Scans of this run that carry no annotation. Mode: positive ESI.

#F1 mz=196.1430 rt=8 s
mz = [69.9627, 71.9403, 95.0236, 112.0494, 113.9514, 113.9865, 141.9558, 154.0983, 154.9778, 196.1416];
intensity = [19, 14, 6, 20, 96, 5, 4, 17, 100, 29];

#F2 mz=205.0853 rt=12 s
mz = [78.9808, 84.9926, 118.0842, 118.9323, 145.0493, 160.9450];
intensity = [79, 64, 91, 43, 12, 100];

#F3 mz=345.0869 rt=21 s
mz = [75.9907, 93.0157, 98.9802, 128.0467, 152.0639, 174.9841, 181.9899, 183.9874, 185.9847, 236.9866, 251.9912, 255.0851, 256.0878, 289.9942, 299.0643, 301.0827, 317.0793, 327.0707, 327.9964, 328.0685, 328.1922];
intensity = [6, 10, 8, 3, 38, 7, 14, 41, 7, 10, 3, 6, 10, 4, 8, 13, 8, 9, 22, 100, 18];

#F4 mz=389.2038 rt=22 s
mz = [96.9254, 136.9400, 290.9054, 306.8740];
intensity = [5, 64, 100, 4];

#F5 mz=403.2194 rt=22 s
mz = [96.9214, 98.9188, 112.8947, 122.9656, 136.9369, 138.9386, 140.9365, 150.9776, 166.9514, 213.0520, 218.9429, 220.9329, 220.9439, 222.9363, 222.9489, 222.9930, 236.9115, 238.8794, 238.9158, 239.1004, 260.9312, 260.9477, 261.0053, 262.9094, 262.9250, 271.0964, 290.9123, 302.9448, 304.9478, 305.0418, 320.9082, 320.9249, 321.1367, 343.1003, 343.1150];
intensity = [10, 10, 8, 7, 17, 100, 27, 64, 94, 5, 14, 9, 28, 27, 5, 13, 6, 9, 11, 7, 26, 8, 8, 6, 17, 6, 17, 85, 31, 21, 26, 30, 19, 12, 9];

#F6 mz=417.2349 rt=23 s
mz = [98.9192, 112.8957, 136.9395, 138.9369, 180.9611, 218.9424, 220.9413, 234.9156, 236.9141, 237.0276, 237.1119, 253.0227, 258.9598, 268.8382, 274.9533, 276.9001, 276.9267, 316.9211, 318.9184, 319.0892, 319.1034, 334.8886, 335.0538, 335.1211, 356.9348];
intensity = [15, 11, 70, 65, 3, 40, 46, 19, 52, 7, 5, 3, 4, 3, 4, 7, 4, 36, 100, 8, 6, 12, 7, 8, 42];

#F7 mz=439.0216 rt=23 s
mz = [104.9927, 112.8958, 120.9663, 186.9958, 202.9689, 203.0494, 258.9543, 274.9308, 290.9087, 356.9341];
intensity = [10, 30, 59, 22, 100, 3, 7, 92, 3, 21];

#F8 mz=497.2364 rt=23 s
mz = [136.9399, 218.9422, 234.9165, 244.9542, 260.9243, 300.9455, 316.9184, 332.8926, 398.9231, 414.8979, 497.2321];
intensity = [62, 42, 29, 3, 6, 19, 63, 12, 27, 7, 100];

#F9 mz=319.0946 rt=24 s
mz = [136.9394, 138.9377, 218.9426, 220.9409, 236.9159, 258.9577, 274.9038, 319.0941];
intensity = [20, 33, 8, 15, 8, 8, 2, 100];

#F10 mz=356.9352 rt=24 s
mz = [120.9651, 176.8751, 274.9308, 315.9809, 356.9330];
intensity = [11, 5, 37, 1, 100];

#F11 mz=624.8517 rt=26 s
mz = [136.9395, 290.9052, 372.9074, 624.8461];
intensity = [10, 87, 10, 100];

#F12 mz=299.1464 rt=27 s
mz = [69.0339, 85.0320, 91.0548, 107.0869, 108.0877, 111.0410, 129.0527, 130.9379, 133.0610, 135.0784, 136.0847, 147.0611, 147.0744, 160.9050, 165.0759, 176.8769, 187.0005, 196.1013, 197.1052, 209.1087, 210.0787, 211.0862, 211.1278, 212.1319, 217.0792, 224.0906, 225.1033, 239.1142, 240.1185, 243.0636, 254.1410, 256.1092, 257.1271, 271.1445, 281.1315, 282.1433];
intensity = [32, 11, 15, 36, 10, 8, 46, 64, 8, 100, 56, 41, 10, 12, 66, 11, 79, 21, 28, 17, 22, 26, 10, 36, 11, 16, 55, 61, 9, 7, 28, 24, 30, 77, 15, 82];

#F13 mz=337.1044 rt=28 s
mz = [59.0650, 94.9315, 98.0991, 112.8932, 136.9723, 138.9361, 140.9344, 156.1391, 176.8727, 236.9157, 238.1140, 238.9237, 254.9144, 255.0654, 255.1376, 276.9237, 276.9338, 279.0956, 337.1064];
intensity = [2, 1, 2, 4, 1, 4, 1, 2, 2, 4, 12, 2, 2, 6, 3, 5, 1, 6, 100];

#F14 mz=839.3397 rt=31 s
mz = [425.1361, 453.1673, 839.3409];
intensity = [35, 100, 12];

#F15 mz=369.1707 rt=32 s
mz = [105.0714, 279.0069, 323.0005, 369.1688];
intensity = [88, 32, 17, 100];

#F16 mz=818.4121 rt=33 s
mz = [119.0856, 281.1389, 387.1798, 404.2063, 415.2112, 432.2375, 818.4074];
intensity = [11, 5, 26, 13, 100, 46, 23];

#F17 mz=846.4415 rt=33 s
mz = [119.0859, 135.0809, 281.1385, 295.1176, 397.2009, 415.2102, 432.2375, 846.4396];
intensity = [13, 5, 10, 3, 3, 100, 48, 18];

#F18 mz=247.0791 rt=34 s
mz = [65.0439, 91.0547, 133.0646, 135.0793, 155.0177, 228.9957, 247.0814];
intensity = [7, 52, 21, 15, 32, 9, 100];

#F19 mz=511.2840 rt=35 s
mz = [97.0789, 426.1418, 437.1885, 453.1701];
intensity = [11, 5, 33, 100];

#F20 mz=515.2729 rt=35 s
mz = [55.0573, 83.0873, 84.0909, 100.1134, 101.1147, 119.0854, 120.0893, 135.0804, 136.0827, 281.1413, 282.1411, 415.2123, 416.2135];
intensity = [3, 9, 4, 100, 37, 42, 19, 9, 4, 5, 5, 21, 87];

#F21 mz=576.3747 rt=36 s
mz = [125.0996, 127.1101, 162.1281, 171.1000, 213.1119, 227.1238, 371.2382, 397.2260, 399.2800, 415.2212, 415.2381, 453.1496, 453.1805, 477.1196, 477.1389, 477.1615, 516.1663, 516.2101, 541.3306, 541.3523, 559.2054, 559.3324, 559.3823, 576.3762];
intensity = [7, 5, 6, 10, 5, 37, 100, 70, 4, 25, 40, 4, 9, 19, 4, 7, 15, 18, 59, 14, 13, 25, 8, 100];

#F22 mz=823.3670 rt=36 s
mz = [409.1615, 437.1930, 823.3658];
intensity = [23, 100, 24];

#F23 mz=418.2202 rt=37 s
mz = [88.1136, 117.0693, 119.0845, 120.0893, 121.0921, 133.0693, 135.0834, 136.0839, 284.1488, 401.1988, 418.2190];
intensity = [3, 2, 49, 63, 24, 3, 7, 4, 3, 8, 100];

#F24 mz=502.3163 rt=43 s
mz = [70.0677, 88.0771, 88.1135, 119.0857, 135.0807, 281.1364, 415.2112];
intensity = [4, 80, 100, 48, 11, 9, 99];

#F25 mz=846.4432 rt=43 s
mz = [119.0860, 135.0807, 281.1392, 415.2106, 432.2377, 846.4406];
intensity = [11, 4, 9, 100, 33, 13];

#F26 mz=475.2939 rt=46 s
mz = [59.0623, 60.0651, 60.0827, 88.0778, 88.1128, 119.0845, 120.0894, 133.0983, 134.1036, 135.0824, 136.0886, 161.0941, 282.1406, 341.0726, 415.1967, 415.2130, 416.2147, 419.2385, 430.2193, 430.2432, 458.2184];
intensity = [77, 15, 10, 5, 8, 45, 27, 11, 6, 13, 5, 6, 14, 6, 5, 11, 100, 7, 10, 10, 35];

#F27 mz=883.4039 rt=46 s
mz = [437.1939, 453.1685, 454.1695, 455.1675, 467.1840, 468.1812, 468.2842, 469.1848, 469.2917, 514.3178, 515.3201, 883.3939];
intensity = [25, 11, 3, 7, 10, 16, 11, 100, 8, 11, 13, 30];

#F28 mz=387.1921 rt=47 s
mz = [83.0503, 105.0712, 173.1256, 175.0143, 227.0460, 231.0811, 275.0693, 313.1205, 314.1228, 327.0848, 331.1290, 370.1845, 387.1949];
intensity = [9, 7, 3, 43, 3, 3, 5, 19, 57, 4, 79, 59, 100];

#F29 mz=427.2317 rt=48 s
mz = [59.0625, 91.0472, 100.1082, 101.1137, 131.0842, 133.0653, 262.9847, 344.9672, 344.9823, 345.0026, 392.2894, 427.2362];
intensity = [24, 1, 1, 6, 3, 7, 2, 1, 1, 2, 1, 100];

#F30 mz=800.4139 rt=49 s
mz = [119.0856, 281.1371, 313.1196, 369.1817, 386.2105, 415.2101, 432.2360, 800.4056];
intensity = [10, 9, 16, 57, 32, 100, 21, 20];

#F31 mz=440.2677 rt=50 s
mz = [71.0873, 99.0065, 100.1137, 101.0237, 113.1332, 117.0194, 119.0880, 180.9790, 198.9924, 239.1380, 259.9399, 262.1107, 289.1554, 305.1239, 311.1094, 311.1273, 423.2350, 423.2523, 423.3414, 440.2697];
intensity = [11, 6, 15, 8, 4, 3, 9, 100, 46, 3, 3, 3, 3, 9, 17, 15, 35, 22, 6, 87];

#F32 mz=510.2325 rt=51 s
mz = [175.0141, 313.1135, 331.1306, 377.0883, 387.1931, 395.1018, 433.1534, 451.1635, 493.2120, 510.2400];
intensity = [5, 5, 22, 9, 22, 35, 18, 93, 100, 21];

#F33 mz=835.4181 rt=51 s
mz = [421.2163, 437.1950, 835.4155];
intensity = [100, 44, 53];

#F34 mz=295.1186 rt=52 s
mz = [127.0896, 128.0636, 133.0596, 133.0718, 165.0195, 194.0898, 199.0277, 212.1376, 234.8920, 235.1646, 253.1746];
intensity = [28, 57, 56, 43, 32, 17, 88, 100, 38, 38, 60];

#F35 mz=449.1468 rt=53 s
mz = [260.9928, 337.0232, 393.0862, 430.8633, 449.1484];
intensity = [19, 49, 100, 4, 98];

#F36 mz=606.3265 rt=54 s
mz = [100.1121, 102.1273, 331.1294, 387.1966, 395.1035, 433.1510, 451.1649, 550.2693, 606.3297];
intensity = [6, 2, 3, 4, 6, 5, 42, 20, 100];

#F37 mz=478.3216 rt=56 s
mz = [119.0849, 285.1440, 297.1312, 353.1869, 390.1987, 405.1630, 418.3214, 433.1740, 434.2566, 437.1840, 437.1971, 449.2915, 450.1944, 460.1827, 461.1323, 461.1773, 461.2239, 478.3207];
intensity = [2, 1, 2, 1, 1, 2, 1, 6, 4, 3, 2, 1, 1, 1, 1, 1, 12, 100];

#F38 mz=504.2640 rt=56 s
mz = [83.0837, 88.0744, 89.1094, 100.1117, 119.0826, 133.0614, 161.1342, 231.1029, 264.1387, 281.2534, 295.9905, 383.9612, 405.1649, 407.3326, 415.2024, 424.3794, 443.9992, 487.2513, 504.2635];
intensity = [2, 3, 3, 29, 7, 3, 1, 5, 2, 6, 4, 4, 3, 3, 2, 3, 16, 7, 100];

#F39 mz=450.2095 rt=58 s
mz = [119.0859, 135.0820, 338.0208, 349.0950, 393.0954, 394.0913, 405.1498, 405.1680, 433.1754, 450.2134];
intensity = [40, 8, 4, 12, 5, 15, 3, 4, 100, 42];

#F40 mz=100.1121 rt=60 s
mz = [53.0412, 55.0578, 83.0876, 100.1145];
intensity = [4, 100, 79, 77];

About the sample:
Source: Homo sapiens
Clinical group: healthy control
Material: plasma
Method: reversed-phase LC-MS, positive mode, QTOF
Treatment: peak exercise
Data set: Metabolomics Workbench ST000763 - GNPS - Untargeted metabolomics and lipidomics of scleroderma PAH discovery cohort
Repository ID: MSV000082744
